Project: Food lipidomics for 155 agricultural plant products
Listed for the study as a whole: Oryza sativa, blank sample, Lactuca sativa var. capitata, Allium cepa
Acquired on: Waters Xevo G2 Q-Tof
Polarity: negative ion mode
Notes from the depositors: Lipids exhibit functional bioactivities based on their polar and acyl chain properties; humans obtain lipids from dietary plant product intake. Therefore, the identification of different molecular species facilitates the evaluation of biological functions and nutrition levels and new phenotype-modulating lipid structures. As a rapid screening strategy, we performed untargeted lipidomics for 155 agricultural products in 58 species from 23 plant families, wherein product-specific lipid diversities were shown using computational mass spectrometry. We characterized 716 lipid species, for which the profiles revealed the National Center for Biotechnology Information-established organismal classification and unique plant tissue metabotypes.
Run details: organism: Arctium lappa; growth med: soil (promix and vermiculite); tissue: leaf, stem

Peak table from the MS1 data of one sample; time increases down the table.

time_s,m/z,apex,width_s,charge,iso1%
189,611.395,6.4e2,3,-,-
189,694.440,2.1e2,3,-,-
189,826.498,2.0e2,3,-,-
189,142.881,1.6e2,10,-,-
190,610.384,3.8e2,2,-,-
190,199.803,2.2e2,4,-,-
190,824.535,2.1e2,6,-,-
190,100.931,1.9e2,7,-,-
191,979.407,4.4e2,4,-,-
192,695.470,4.6e2,7,1,59
192,822.532,3.9e2,6,-,-
192,905.464,3.3e2,4,-,-
192,320.719,2.0e2,5,-,-
192,137.007,1.8e2,4,-,-
193,106.042,2.3e2,2,-,-
194,812.551,2.0e2,4,-,-
194,799.474,1.5e2,4,-,-
195,609.432,4.5e2,3,-,-
195,144.877,2.1e2,4,-,-
196,763.460,3.5e2,6,1,74
196,856.533,2.2e2,4,-,-
196,672.468,1.6e2,7,-,-
196,197.807,6.8e2,3,-,-
196,195.813,5.4e2,7,-,-
196,818.567,5.3e2,7,-,-
196,860.574,4.2e2,5,-,-
196,199.805,3.3e2,6,-,-
197,612.401,2.7e2,2,-,-
197,597.393,4.9e2,5,-,-
198,669.444,2.8e2,11,-,-
198,610.393,5.6e2,2,-,-
198,381.331,4.0e2,6,-,-
198,219.845,3.2e2,3,-,-
198,911.444,2.8e2,3,-,-
199,671.468,6.6e2,7,-,-
199,897.334,3.4e2,4,-,-
199,633.440,6.8e2,2,1,51
200,665.422,5.3e2,2,-,-
200,829.497,4.7e2,4,-,-
200,739.454,3.3e2,4,-,-
200,419.317,2.5e2,3,-,-
200,832.518,2.0e2,4,-,-
201,528.431,1.9e2,4,-,-
202,968.566,6.2e2,5,-,-
202,322.715,2.6e2,3,-,-
202,100.932,1.9e2,8,-,-
204,635.454,5.0e2,5,-,-
206,886.577,2.3e2,5,-,-
206,696.469,2.3e2,8,-,-
206,697.471,2.4e2,5,-,-
206,672.482,2.3e2,7,-,-
207,693.460,3.4e2,6,-,-
207,669.458,2.3e2,9,-,-
207,162.837,1.7e2,3,-,-
209,800.532,6.8e2,10,-,-
210,144.880,2.8e2,18,-,-
212,972.543,3.4e2,9,-,-
212,693.441,2.9e2,12,-,-
217,1522.030,5.9e2,4,-,-
219,320.720,3.2e2,11,-,-
219,695.472,2.0e2,7,-,-
221,915.471,4.4e2,6,-,-
227,1459.008,5.8e2,18,-,-
227,491.369,5.0e2,8,-,-
229,1514.012,6.1e2,8,-,-
229,1459.992,5.3e2,12,-,-
231,797.519,2.2e2,14,-,-
231,848.542,1.9e2,12,-,-
233,671.466,3.7e2,32,-,-
233,109.040,3.6e2,18,-,-
233,874.530,3.4e2,12,-,-
233,1477.111,2.2e2,8,-,-
238,803.555,5.6e2,10,-,-
238,1496.030,4.3e2,19,-,-
239,759.515,2.6e2,12,-,-
241,840.564,6.9e2,12,-,-
241,1467.041,3.7e2,10,-,-
241,1371.966,3.3e2,6,-,-
241,719.472,2.6e2,8,-,-
243,142.881,2.6e2,13,-,-
243,1488.060,2.0e2,16,-,-
245,864.562,2.0e2,10,-,-
246,659.475,5.6e2,10,-,-
246,552.500,3.8e2,12,-,-
246,726.510,3.4e2,6,-,-
246,849.563,3.2e2,7,-,-
248,1443.015,3.6e2,2,-,-
248,1584.114,3.3e2,16,1,96
248,852.598,2.1e2,4,-,-
248,707.460,1.9e2,4,-,-
248,737.517,1.7e2,15,-,-
248,758.503,3.4e2,9,-,-
249,744.538,5.6e2,13,-,-
249,752.552,2.1e2,11,-,-
251,815.517,4.7e2,8,-,-
252,814.539,6.1e2,8,-,-
252,109.037,3.5e2,17,-,-
252,1527.107,3.2e2,6,-,-
252,838.568,3.1e2,8,-,-
252,279.235,1.8e2,9,-,-
252,1465.034,1.7e2,10,-,-
254,1497.094,2.8e2,9,-,-
254,718.510,1.7e2,6,-,-
255,942.604,1.8e2,13,-,-
256,1586.136,5.7e2,8,1,96
256,769.559,5.2e2,7,-,-
256,686.478,3.3e2,10,-,-
256,694.446,1.6e2,9,-,-
258,786.531,1.5e2,12,-,-
259,792.537,5.7e2,8,-,-
259,820.541,5.5e2,4,-,-
259,833.521,5.1e2,6,-,-
259,1525.092,4.7e2,7,-,-
259,845.569,4.4e2,9,-,-
259,812.541,3.0e2,7,-,-
259,855.545,2.6e2,15,-,-
259,744.483,2.3e2,11,-,-
259,984.521,2.1e2,8,-,-
259,947.602,2.0e2,13,-,-
259,821.557,1.9e2,6,-,-
260,697.476,2.6e2,10,-,-
261,819.559,6.1e2,6,-,-
261,842.573,3.8e2,6,-,-
261,775.543,3.1e2,10,-,-
261,844.576,2.3e2,8,-,-
261,889.588,2.2e2,7,-,-
262,778.561,2.9e2,6,-,-
264,824.540,5.2e2,6,-,-
264,554.517,3.9e2,7,-,-
264,923.503,3.2e2,5,-,-
264,794.546,3.1e2,8,-,-
265,838.569,5.3e2,5,-,-
265,651.447,5.0e2,16,-,-
265,652.445,3.7e2,12,-,-
265,127.055,2.0e2,9,-,-
265,412.383,1.9e2,5,-,-
266,943.627,1.9e2,5,-,-
266,318.719,1.6e2,10,-,-
267,1066.478,4.9e2,7,-,-
267,1031.539,4.5e2,5,-,-
267,807.575,3.0e2,13,-,-
267,994.519,2.5e2,5,-,-
268,1004.462,5.9e2,5,1,81
268,957.534,3.4e2,7,-,-
268,982.521,2.7e2,6,-,-
268,1098.394,2.4e2,7,-,-
269,571.453,3.2e2,9,-,-
269,1042.553,2.8e2,7,-,-
269,320.714,1.6e2,9,-,-
270,197.809,6.8e2,6,-,-
270,195.811,5.5e2,3,-,-
270,144.882,1.9e2,10,-,-
270,322.719,1.7e2,4,-,-
270,1033.533,1.6e2,8,-,-
271,1036.544,4.1e2,7,-,-
271,981.509,3.0e2,6,-,-
271,1016.526,2.1e2,8,-,-
272,1025.552,1.8e2,12,-,-
273,693.439,4.8e2,3,-,-
273,560.473,3.6e2,4,-,-
273,780.601,3.2e2,7,-,-
274,815.537,6.6e2,7,-,-
274,842.575,6.2e2,5,1,56
274,672.463,2.8e2,5,-,-
274,1049.564,2.1e2,6,-,-
274,813.547,1.9e2,7,-,-
275,800.544,3.6e2,9,-,-
275,1003.488,2.1e2,3,-,-
276,848.611,3.9e2,8,-,-
276,740.529,3.3e2,7,-,-
276,996.542,3.0e2,6,-,-
276,836.599,2.6e2,4,-,-
276,137.012,2.3e2,3,-,-
276,846.632,5.0e2,5,-,-
276,584.525,3.6e2,4,-,-
276,824.555,2.8e2,6,-,-
276,1590.163,2.1e2,7,-,-
277,109.042,5.3e2,6,-,-
277,882.547,4.2e2,5,-,-
277,561.492,3.6e2,6,1,45
277,844.592,3.0e2,6,-,-
277,843.545,1.7e2,3,-,-
278,851.591,5.6e2,4,-,-
278,821.571,3.5e2,11,-,-
278,812.540,3.2e2,5,-,-
278,872.646,3.0e2,4,-,-
278,687.487,2.2e2,4,-,-
278,899.596,1.7e2,5,-,-
278,842.561,3.7e2,5,-,-
279,693.457,4.2e2,5,-,-
279,569.475,3.1e2,5,-,-
279,820.553,6.8e2,8,-,-
279,935.506,6.2e2,3,-,-
279,715.527,3.4e2,7,-,-
279,142.886,1.7e2,4,-,-
279,816.569,1.5e2,3,-,-
280,671.471,6.6e2,7,-,-
280,1029.510,3.2e2,3,-,-
280,791.538,3.2e2,4,-,-
281,770.571,6.1e2,6,-,-
281,693.445,2.9e2,5,-,-
281,882.559,4.2e2,11,-,-
281,696.467,3.5e2,5,-,-
281,124.052,1.8e2,7,-,-
282,858.605,3.6e2,5,-,-
282,944.461,3.1e2,6,-,-
282,195.809,2.7e2,5,-,-
283,1003.536,6.1e2,5,-,-
283,1014.551,4.6e2,6,-,-
283,661.534,4.2e2,5,-,-
283,1010.512,3.9e2,4,-,-
283,1018.515,3.0e2,9,-,-
284,1003.468,6.7e2,5,-,-
284,1020.518,5.9e2,6,-,-
284,1005.542,4.8e2,7,-,-
284,976.502,3.4e2,6,1,41
285,1001.532,6.7e2,5,-,-
285,625.567,3.2e2,3,-,-
285,1016.527,2.7e2,9,-,-
285,1028.523,2.3e2,5,-,-
285,685.475,1.8e2,6,-,-
285,1045.519,1.8e2,4,-,-
286,1019.503,5.5e2,6,-,-
286,981.505,3.0e2,5,-,-
286,137.009,2.9e2,7,-,-
286,1023.516,2.8e2,4,-,-
286,819.531,2.3e2,6,-,-
286,142.883,1.9e2,12,-,-
286,144.882,4.4e2,8,-,-
287,856.596,5.9e2,6,-,-
287,495.480,5.8e2,4,-,-
287,741.535,5.3e2,9,-,-
287,979.509,1.8e2,9,-,-
288,998.528,6.7e2,6,1,33
288,929.650,6.1e2,7,-,-
288,975.625,4.3e2,5,-,-
288,485.287,2.1e2,17,-,-
288,845.580,2.0e2,7,-,-
290,459.444,3.8e2,8,-,-
290,884.635,2.6e2,11,-,-
290,817.552,2.3e2,9,-,-
291,492.416,5.3e2,7,-,-
291,100.935,2.4e2,6,-,-
292,575.446,4.6e2,4,-,-
292,814.530,3.6e2,6,-,-
292,820.549,2.5e2,6,-,-
292,821.564,1.8e2,5,-,-
292,940.625,1.7e2,6,-,-
293,1003.448,2.9e2,4,-,-
294,697.470,3.5e2,11,-,-
294,819.549,2.5e2,8,-,-
294,320.713,2.1e2,4,-,-
294,160.842,2.0e2,5,-,-
295,197.809,6.2e2,6,-,-
295,975.539,5.8e2,4,-,-
295,954.499,3.7e2,5,-,-
296,451.359,5.4e2,5,-,-
296,974.546,4.2e2,4,-,-
296,644.544,2.8e2,4,-,-
296,1020.508,2.4e2,4,-,-
296,671.551,2.2e2,4,-,-
296,838.629,1.7e2,3,-,-
296,928.652,1.6e2,5,-,-
296,912.686,3.8e2,4,-,-
296,949.516,3.5e2,4,1,62
296,975.520,3.3e2,5,-,-
296,672.556,2.1e2,4,-,-
297,654.567,3.1e2,3,-,-
297,989.488,6.4e2,2,-,-
297,696.474,3.5e2,5,-,-
297,158.976,3.1e2,6,-,-
297,714.510,2.9e2,8,-,-
297,824.548,2.5e2,3,-,-
297,947.594,2.1e2,3,-,-
298,1002.534,3.6e2,3,-,-
298,638.571,1.6e2,2,-,-
298,609.498,5.0e2,4,-,-
298,862.633,2.7e2,1,-,-
298,655.570,2.6e2,4,-,-
298,871.659,2.5e2,2,-,-
298,676.539,2.1e2,4,-,-
298,771.570,1.7e2,4,-,-
298,685.582,1.6e2,4,-,-
298,826.559,4.9e2,7,-,-
298,805.576,3.0e2,3,-,-
298,681.501,1.8e2,2,-,-
298,463.405,1.8e2,3,-,-
298,702.564,1.6e2,3,-,-
298,674.546,4.4e2,3,-,-
298,322.719,3.4e2,2,-,-
298,564.490,3.1e2,4,-,-
298,124.052,2.2e2,3,-,-
299,840.578,4.0e2,8,1,53
299,996.705,3.6e2,2,-,-
299,974.526,2.0e2,2,-,-
299,123.055,4.2e2,2,-,-
299,822.576,2.5e2,3,-,-
299,182.834,2.3e2,4,-,-
299,950.546,1.8e2,4,-,-
299,542.498,1.7e2,3,-,-
300,767.566,4.1e2,3,-,-
300,458.433,3.7e2,4,-,-
300,596.440,2.8e2,3,-,-
300,142.881,2.3e2,4,-,-
300,833.615,5.1e2,5,-,-
300,134.037,4.5e2,1,-,-
300,142.885,2.1e2,3,-,-
301,195.811,3.0e2,3,-,-
301,972.534,2.8e2,3,-,-
301,997.708,2.3e2,4,-,-
301,563.498,5.8e2,6,-,-
301,462.400,4.8e2,2,-,-
301,914.675,2.7e2,2,-,-
301,913.676,2.5e2,2,-,-
301,942.684,2.2e2,1,-,-
301,829.579,1.8e2,3,-,-
301,943.506,1.5e2,2,-,-
301,694.455,3.4e2,5,-,-
301,195.808,3.0e2,4,-,-
301,680.493,2.3e2,5,-,-
301,587.510,1.9e2,2,-,-
301,782.569,4.5e2,2,-,-
301,877.654,3.8e2,2,-,-
301,685.472,2.8e2,3,-,-
301,622.469,2.4e2,2,-,-
302,535.437,4.7e2,1,-,-
302,917.657,3.0e2,2,-,-
302,918.648,3.0e2,3,-,-
302,842.569,2.0e2,2,-,-
302,773.581,1.7e2,4,-,-
302,998.517,4.2e2,4,-,-
302,956.523,3.4e2,2,-,-
302,918.668,3.3e2,2,-,-
302,669.452,2.7e2,4,-,-
302,1021.485,2.4e2,3,-,-
302,1012.540,2.3e2,2,-,-
302,996.696,1.8e2,2,-,-
302,944.497,4.3e2,2,-,-
302,808.584,3.6e2,1,-,-
302,854.516,3.1e2,2,-,-
302,322.715,2.9e2,2,-,-
302,797.597,2.1e2,2,-,-
302,1011.585,1.7e2,3,-,-
302,182.837,1.7e2,8,-,-
302,844.621,1.6e2,1,-,-
302,481.428,4.7e2,2,-,-
302,913.691,2.8e2,2,-,-
302,858.625,2.4e2,4,-,-
302,942.629,2.0e2,3,-,-
303,900.678,6.0e2,4,-,-
303,956.540,4.5e2,5,-,-
303,814.549,4.3e2,2,-,-
303,827.562,2.6e2,2,-,-
303,968.527,3.1e2,3,-,-
303,535.424,2.1e2,2,-,-
303,839.564,1.6e2,4,-,-
303,890.650,5.4e2,3,-,-
303,144.881,5.0e2,2,-,-
303,943.513,3.9e2,2,-,-
303,187.942,3.2e2,2,-,-
303,917.674,2.9e2,2,-,-
303,972.523,4.8e2,6,-,-
303,106.041,1.9e2,6,-,-
303,993.530,1.7e2,2,-,-
304,952.514,4.9e2,3,-,-
304,824.548,3.4e2,2,-,-
304,904.670,2.4e2,3,-,-
304,830.590,5.1e2,6,-,-
304,679.470,3.6e2,2,-,-
304,1001.519,1.5e2,3,-,-
304,796.583,6.9e2,2,-,-
304,803.560,4.0e2,6,-,-
304,838.548,3.2e2,1,-,-
304,697.484,3.1e2,4,-,-
304,987.494,1.9e2,4,-,-
304,1005.473,3.5e2,2,-,-
304,638.518,2.3e2,2,-,-
304,805.565,2.2e2,3,-,-
304,912.699,2.0e2,4,-,-
304,973.526,1.9e2,1,-,-
304,535.466,1.8e2,4,-,-
305,142.880,3.2e2,1,-,-
305,532.448,2.0e2,1,-,-
305,719.512,1.7e2,3,-,-
305,544.477,1.6e2,3,-,-
305,862.635,3.3e2,1,-,-
305,868.633,3.1e2,3,-,-
305,913.676,2.3e2,2,-,-
305,809.556,1.6e2,2,-,-
305,840.583,3.4e2,2,-,-
305,124.052,3.0e2,2,-,-
305,831.591,3.9e2,1,-,-
305,952.501,3.6e2,1,-,-
305,800.526,2.6e2,2,-,-
305,837.617,2.6e2,4,-,-
305,944.503,2.2e2,2,-,-
306,887.654,2.5e2,3,-,-
306,100.935,2.0e2,3,-,-
306,839.564,1.6e2,4,-,-
306,997.536,3.1e2,2,-,-
